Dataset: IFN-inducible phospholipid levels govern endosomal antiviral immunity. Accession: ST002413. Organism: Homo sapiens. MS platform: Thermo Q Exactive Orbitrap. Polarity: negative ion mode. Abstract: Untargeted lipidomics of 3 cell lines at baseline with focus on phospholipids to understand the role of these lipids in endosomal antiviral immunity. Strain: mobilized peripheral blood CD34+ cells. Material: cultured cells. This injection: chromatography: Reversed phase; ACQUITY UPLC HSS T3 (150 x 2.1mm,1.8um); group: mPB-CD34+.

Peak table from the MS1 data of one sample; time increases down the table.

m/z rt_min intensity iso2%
167.0823 1.28 2.5e4 -
151.0508 1.28 2.1e4 -
284.9918 1.28 1.7e4 -
505.9907 1.28 1.6e4 -
153.0665 1.28 1.6e4 -
218.9504 1.28 1.5e4 -
197.0933 1.28 1.5e4 -
162.0670 1.28 1.5e4 -
154.0869 1.28 1.4e4 -
159.8935 1.30 2.1e4 -
338.9901 1.30 1.7e4 -
264.9533 1.30 1.1e4 -
262.9262 1.30 8.0e3 -
158.0819 1.30 6.9e3 -
162.8931 1.33 2.8e4 -
160.8923 1.33 2.5e4 -
156.8945 1.33 2.0e4 -
161.8937 1.33 1.6e4 -
164.8952 1.33 1.4e4 -
151.0396 1.33 1.4e4 -
158.8928 1.33 1.0e4 -
174.0671 1.33 8.4e3 -
204.9043 1.33 7.8e3 -
168.1028 1.33 7.3e3 -
184.0979 1.33 7.2e3 -
229.1200 1.33 4.1e3 -
159.9753 1.35 1.4e4 -
159.1023 1.35 1.4e4 -
255.1361 1.35 1.2e4 -
241.1202 1.35 1.1e4 -
199.0979 1.35 8.5e3 -
302.9644 1.35 7.1e3 -
213.1248 1.35 5.1e3 -
269.0142 1.35 4.2e3 -
316.9796 1.37 1.0e4 -
363.9005 1.38 4.3e3 -
212.9796 1.40 3.6e4 -
487.3077 1.40 8.2e3 -
237.1868 1.40 3.9e3 -
221.0824 1.41 1.7e4 -
181.0870 1.41 4.7e3 -
228.1611 1.42 3.7e4 -
242.1770 1.42 1.2e4 -
161.9352 1.42 5.3e3 -
346.0572 1.42 4.0e3 -
187.1340 1.43 1.3e4 -
448.8405 1.43 4.9e3 -
150.0638 1.43 3.8e3 -
159.9388 1.44 1.4e4 -
174.0018 1.44 5.0e3 -
171.1137 1.44 4.9e3 -
201.0782 1.44 4.7e3 -
180.1029 1.44 4.0e3 -
544.7758 1.45 4.0e3 -
352.9796 1.45 3.9e3 -
444.9047 1.45 3.8e3 -
185.0822 1.46 9.8e3 -
275.1526 1.46 5.9e3 -
153.0917 1.46 4.9e3 -
482.8594 1.46 4.9e3 -
250.1459 1.46 4.3e3 -
154.1063 1.46 4.0e3 -
166.0983 1.46 1.3e4 -
203.0940 1.46 1.0e4 -
209.0937 1.46 6.3e3 -
206.9448 1.46 4.7e3 -
232.1098 1.46 4.2e3 -
222.0890 1.46 4.1e3 -
195.0776 1.46 4.1e3 -
290.9254 1.46 3.9e3 -
276.8674 1.47 7.0e3 -
386.9445 1.47 4.7e3 -
642.7527 1.47 4.7e3 -
264.1364 1.47 4.1e3 -
416.8299 1.48 1.0e4 -
337.2376 1.48 4.1e3 -
418.8269 1.48 4.1e3 -
344.9299 1.48 4.1e3 -
197.0823 1.48 4.0e3 -
167.1075 1.48 3.9e3 -
587.3102 1.49 8.8e3 -
460.7940 1.50 6.3e3 -
558.7710 1.50 5.4e3 -
175.0876 1.50 3.9e3 -
514.8072 1.51 3.9e3 -
478.8311 1.52 1.5e4 -
536.7887 1.52 5.9e3 -
295.2292 1.52 5.4e3 -
396.8268 1.52 4.7e3 -
542.7974 1.52 4.4e3 -
283.1676 1.52 5.6e3 -
206.9806 1.52 4.1e3 -
334.8266 1.52 4.0e3 -
340.8602 1.53 9.1e3 -
522.8776 1.53 4.5e3 -
280.8568 1.53 4.0e3 -
246.1257 1.53 3.9e3 -
214.1534 1.54 4.7e3 -
494.8044 1.54 4.1e3 -
325.3127 1.54 3.9e3 -
253.1456 1.56 1.0e4 -
438.8120 1.56 8.1e3 -
296.8703 1.56 6.4e3 -
293.2499 1.56 4.3e3 -
294.8336 1.56 3.9e3 -
500.8126 1.57 9.9e3 -
209.1551 1.57 8.9e3 -
374.8449 1.57 4.5e3 -
338.9902 1.57 4.1e3 -
225.1137 1.57 4.0e3 -
255.0736 1.57 3.9e3 -
522.7940 1.58 6.0e3 -
243.1973 1.58 5.5e3 -
432.8037 1.58 4.5e3 -
576.8074 1.59 7.8e3 -
592.7791 1.59 5.3e3 -
227.0419 1.59 4.1e3 -
298.2482 1.59 4.0e3 -
226.1202 1.59 3.8e3 -
620.7713 1.60 5.2e3 -
269.1771 1.60 4.1e3 -
718.7479 1.61 5.8e3 -
246.9821 1.61 4.3e3 -
328.9858 1.61 4.2e3 -
255.1612 1.61 4.2e3 -
287.1524 1.61 4.2e3 -
318.8781 1.62 1.5e4 -
156.0563 1.62 4.4e3 -
239.1296 1.62 4.1e3 -
268.1930 1.62 4.0e3 -
314.9068 1.63 1.5e4 -
598.7889 1.63 7.2e3 -
181.0869 1.63 5.2e3 -
289.1685 1.63 4.9e3 -
232.9031 1.63 4.2e3 -
456.8489 1.64 2.0e4 -
472.8225 1.64 5.3e3 -
696.7657 1.64 5.2e3 -
263.1524 1.64 5.1e3 -
418.8268 1.64 4.1e3 -
177.0668 1.64 4.0e3 -
394.8478 1.64 1.1e4 -
160.9764 1.64 5.2e3 -
228.1248 1.65 4.6e3 -
356.8919 1.65 4.5e3 -
233.1051 1.66 4.0e3 -
249.1505 1.66 3.9e3 -
174.9468 1.67 7.8e3 -
280.9222 1.67 5.3e3 -
344.9298 1.67 4.4e3 -
251.2027 1.67 3.8e3 -
329.1985 1.68 8.1e3 -
352.8630 1.68 7.1e3 -
220.9002 1.68 4.1e3 -
151.0702 1.68 4.1e3 -
437.8541 1.68 3.9e3 -
225.1501 1.68 2.0e4 -
355.8506 1.68 4.7e3 -
237.1364 1.68 4.1e3 -
410.8223 1.68 4.0e3 -
336.8889 1.69 3.3e4 -
218.9867 1.69 1.3e4 -
262.9771 1.69 8.7e3 -
554.8252 1.69 6.3e3 -
264.1593 1.69 5.9e3 -
601.3259 1.71 3.6e4 -
201.1498 1.71 8.4e3 -
312.8357 1.71 4.6e3 -
180.1141 1.72 5.1e3 -
213.9087 1.73 2.0e4 -
434.8665 1.73 1.1e4 -
181.9471 1.73 7.7e3 -
175.0875 1.73 4.3e3 -
198.0886 1.73 4.1e3 -
1380.9975 1.73 3.8e3 -
258.1368 1.74 4.5e3 -
460.7943 1.74 4.1e3 -
169.0980 1.75 1.5e4 -
151.0396 1.75 1.2e4 -
299.0839 1.75 7.8e3 -
418.8823 1.75 4.6e3 -
195.0776 1.75 4.1e3 -
212.1296 1.75 4.1e3 -
459.9197 1.75 3.9e3 -
255.0736 1.75 3.9e3 -
163.0622 1.76 7.4e3 -
273.1365 1.76 4.1e3 -
165.0779 1.76 3.9e3 -
210.1252 1.77 7.5e3 -
371.8244 1.77 4.9e3 -
213.1248 1.77 4.8e3 -
205.1601 1.77 4.8e3 -
222.0890 1.77 4.1e3 -
178.9600 1.77 4.1e3 -
396.8446 1.77 3.9e3 -
289.9468 1.77 3.9e3 -
198.0779 1.77 3.8e3 -
179.8601 1.78 8.2e3 -
251.1155 1.78 4.9e3 -
347.0413 1.78 4.6e3 -
